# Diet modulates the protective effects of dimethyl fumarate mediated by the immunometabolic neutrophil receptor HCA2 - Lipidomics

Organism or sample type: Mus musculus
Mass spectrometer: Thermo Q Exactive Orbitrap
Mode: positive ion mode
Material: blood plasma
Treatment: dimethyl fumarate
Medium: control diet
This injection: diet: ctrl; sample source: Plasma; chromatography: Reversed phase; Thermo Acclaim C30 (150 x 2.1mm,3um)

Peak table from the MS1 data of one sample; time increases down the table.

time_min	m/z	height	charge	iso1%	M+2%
21.30	1351.2045	9.6e6	1	98	-
21.30	921.7885	5.4e6	-	-	-
21.30	563.5399	5.2e6	-	-	-
21.30	985.8221	1.7e6	-	-	-
21.35	860.8068	1.1e7	1	51	-
21.35	742.6483	9.8e6	1	66	-
21.35	561.5231	6.9e6	-	-	-
21.35	968.8646	3.9e6	1	72	-
21.35	1006.8785	3.5e6	1	61	-
21.35	865.7624	3.0e6	-	-	-
21.35	678.6202	2.5e6	1	58	-
21.39	961.8178	9.3e6	-	-	-
21.39	879.7472	2.4e6	-	-	-
21.39	588.5437	1.0e6	-	-	-
21.44	857.7571	9.7e6	-	-	-
21.44	724.6077	4.3e6	-	-	-
21.44	913.8388	3.0e6	-	-	-
21.44	912.8384	2.8e6	-	-	-
21.44	395.3670	1.8e6	-	-	-
21.44	987.8345	1.1e6	-	-	-
21.49	666.5718	1.0e7	-	-	-
21.49	2588.3611	8.3e6	-	-	-
21.49	299.2729	3.9e6	-	-	-
21.49	285.2572	2.5e6	-	-	-
21.49	737.6950	1.5e6	-	-	-
21.49	386.3768	1.5e6	-	-	-
21.53	1989.7992	1.1e7	1	156	-
21.53	257.2260	7.7e6	-	-	-
21.53	273.2573	6.9e6	-	-	-
21.53	259.2416	6.3e6	1	28	-
21.53	328.7966	5.9e6	-	-	-
21.53	313.2885	5.7e6	-	-	-
21.53	329.0472	5.2e6	-	-	-
21.53	674.5817	4.4e6	-	-	-
21.53	2015.8127	2.4e6	1	132	-
21.53	301.2882	1.6e6	-	-	-
21.53	1179.0233	1.5e6	-	-	-
21.58	866.8162	6.4e6	1	42	-
21.58	836.8049	5.6e6	-	-	-
21.58	2618.3321	4.3e6	1	111	85
21.58	1995.7618	3.9e6	1	119	-
21.58	1043.9557	3.3e6	-	-	-
21.58	564.5427	2.4e6	-	-	-
21.58	1153.0057	1.8e6	1	105	-
21.58	830.7967	1.7e6	-	-	-
21.58	1373.1972	1.4e6	-	-	-
21.62	1346.1689	9.1e6	-	-	-
21.62	1031.9515	8.8e6	1	78	-
21.62	1982.7493	8.6e6	1	151	106
21.62	893.7935	8.0e6	1	61	-
21.62	1951.7846	6.7e6	1	137	-
21.62	940.8689	6.4e6	1	74	-
21.62	1312.1872	3.0e6	-	-	-
21.62	856.8106	2.7e6	1	70	-
21.62	663.6075	1.2e6	-	-	-
21.67	1278.1916	9.6e6	1	69	-
21.67	1308.1594	7.6e6	1	109	70
21.67	654.6186	5.9e6	-	-	-
21.67	633.5815	5.8e6	-	-	-
21.67	919.8090	5.7e6	1	65	-
21.67	1958.7508	5.5e6	-	-	-
21.67	964.8722	4.5e6	-	-	-
21.67	897.8271	3.7e6	1	76	-
21.67	1008.8948	2.6e6	1	79	-
21.67	711.6045	2.2e6	-	-	-
21.67	615.5707	1.7e6	-	-	-
21.67	844.8117	9.2e5	-	-	-
21.72	1348.1853	1.1e7	1	104	72
21.72	963.8351	1.0e7	1	48	-
21.72	607.5658	5.3e6	-	-	-
21.72	1155.0259	4.8e6	1	78	-
21.72	1129.0109	4.7e6	1	88	-
21.72	938.8564	3.9e6	1	85	-
21.72	1010.9104	3.3e6	-	-	-
21.72	1045.9674	3.0e6	1	80	-
21.72	659.5978	2.4e6	1	47	-
21.72	966.8860	2.1e6	-	-	-
21.72	1181.0424	2.0e6	1	88	-
21.72	996.8935	1.9e6	-	-	-
21.72	945.8223	1.5e6	1	73	-
21.72	661.6131	1.2e6	-	-	-
21.76	989.8497	5.1e6	1	54	-
21.76	876.8388	2.5e6	-	-	-
21.81	920.8624	8.2e6	1	64	-
21.81	832.8111	6.7e6	1	44	-
21.81	858.8275	5.9e6	1	43	-
21.81	894.8480	4.8e6	1	52	-
21.81	2003.9075	3.1e6	-	-	-
21.81	1337.2674	2.7e6	-	-	-
21.81	1968.8195	2.7e6	-	-	-
21.81	884.8423	2.0e6	1	49	-
21.81	947.8385	1.6e6	1	55	-
21.81	977.8481	8.0e5	-	-	-
21.86	972.8949	9.2e6	1	64	-
21.86	942.8844	8.5e6	1	55	-
21.86	592.5739	5.1e6	-	-	-
21.86	287.2728	4.9e6	-	-	-
21.86	652.6104	1.9e6	-	-	-
21.86	644.6041	1.5e6	-	-	-
21.86	301.2882	1.5e6	-	-	-
21.86	951.8328	1.4e6	-	-	-
21.86	386.3770	1.2e6	-	-	-
21.86	285.2570	1.1e6	-	-	-
21.86	1036.9260	6.0e5	-	-	-
21.91	1299.2552	1.1e7	-	-	-
21.91	921.8242	6.0e6	1	54	-
21.91	566.5585	5.5e6	-	-	-
21.91	737.6951	5.0e6	1	61	-
21.91	899.8418	3.9e6	1	47	-
21.91	1962.8589	3.5e6	1	144	97
21.91	869.7932	3.4e6	1	60	-
21.91	873.8262	3.0e6	1	43	-
21.91	1131.0271	2.4e6	1	81	-
21.91	999.9127	2.2e6	-	-	-
21.91	2596.4147	1.8e6	-	-	-
21.91	992.9020	1.6e6	-	-	-
21.91	299.2730	1.5e6	-	-	-
21.91	843.7779	1.4e6	-	-	-
21.91	664.4585	6.1e5	-	-	-
21.95	895.8086	1.0e7	1	57	-
21.95	1929.7973	1.0e7	1	142	-
21.95	1341.2921	7.7e6	1	59	-
21.95	993.9385	7.4e6	1	69	-
21.95	647.5738	5.8e6	1	52	-
21.95	1253.1893	4.3e6	-	-	-
21.95	939.8291	3.0e6	-	-	-
21.95	846.8271	2.3e6	-	-	-
21.95	1157.0438	2.1e6	1	65	-
21.95	872.8422	1.6e6	-	-	-
21.95	968.8447	1.3e6	1	89	-
21.95	1183.0559	1.2e6	-	-	-
21.95	1916.7929	1.2e6	-	-	-
21.95	338.3422	4.4e5	-	-	-
22.00	1906.8068	1.1e7	1	71	33
22.00	1312.1899	7.6e6	1	93	46
22.00	1936.7675	6.3e6	1	143	99
22.00	683.6528	4.9e6	-	-	-
22.00	965.8512	4.9e6	1	54	-
22.00	1963.7781	4.2e6	1	59	34
22.00	991.8667	3.8e6	1	50	-
22.00	1033.9681	3.8e6	1	75	26
22.00	1290.2093	2.9e6	-	-	-
22.00	1338.2041	2.9e6	1	105	-
22.00	688.6066	1.7e6	-	-	-
22.00	878.8547	1.6e6	1	56	-
22.00	967.8907	1.4e6	-	-	-
22.00	930.8856	1.3e6	1	70	-
22.00	1986.8599	9.2e5	-	-	-
22.00	1039.9461	7.3e5	-	-	-
22.04	1012.9274	6.7e6	1	76	-
22.04	1286.1764	6.0e6	1	102	45
22.04	1314.2791	4.3e6	1	89	-
22.04	1348.2668	3.4e6	1	63	-
22.04	1264.1956	3.0e6	1	105	-
22.04	904.8705	2.9e6	1	58	-
22.04	968.9001	2.4e6	-	-	-
22.04	656.6342	2.2e6	-	-	-
22.04	1977.7946	1.8e6	-	-	-
22.04	579.5709	1.4e6	-	-	-
22.04	1353.2245	1.1e6	-	-	-
22.04	1296.1617	9.0e5	1	101	-
22.04	1531.2882	7.6e5	-	-	-
22.04	661.5902	6.8e5	-	-	-
22.04	973.8551	6.4e5	-	-	-
22.09	948.8960	7.1e6	1	60	19
22.09	860.8443	4.7e6	1	65	-
22.09	834.8285	4.0e6	1	59	-
22.09	645.6186	3.9e6	1	49	-
22.09	397.3828	3.9e6	-	-	-
22.09	970.9175	3.9e6	1	58	-
22.09	886.8606	2.5e6	1	61	-
22.09	839.7840	1.5e6	1	65	-
22.09	953.8517	1.1e6	-	-	-
22.09	535.5456	9.1e5	-	-	-
22.09	891.8156	8.2e5	-	-	-
22.09	563.5775	4.7e5	-	-	-
22.15	974.9121	7.2e6	1	69	-
22.15	949.8576	5.8e6	1	66	-
22.15	1000.9274	4.3e6	1	71	-
22.15	922.8807	3.4e6	1	59	-
22.15	979.8677	1.6e6	-	-	-
22.15	808.8129	1.5e6	-	-	-
22.15	901.8595	1.3e6	-	-	-
22.15	927.8764	1.2e6	1	74	-
22.15	975.8723	1.0e6	-	-	-
22.15	605.5517	9.2e5	-	-	-
22.15	928.8376	4.7e5	-	-	-
22.15	719.5757	2.5e5	-	-	-
22.15	970.8657	2.4e5	-	-	-
22.20	621.6188	7.4e6	1	45	11
22.20	871.8114	6.8e6	1	56	-
22.20	867.8595	4.5e6	-	-	-
22.20	874.8590	1.2e6	-	-	-
22.20	701.6216	1.1e6	1	48	-
22.20	848.8451	1.1e6	1	43	-
22.20	1481.2712	8.4e5	1	101	-
22.20	944.8489	7.3e5	1	70	-
22.20	879.8163	6.7e5	1	65	-
22.20	552.5079	5.7e5	-	-	-
22.20	853.8013	5.7e5	-	-	-
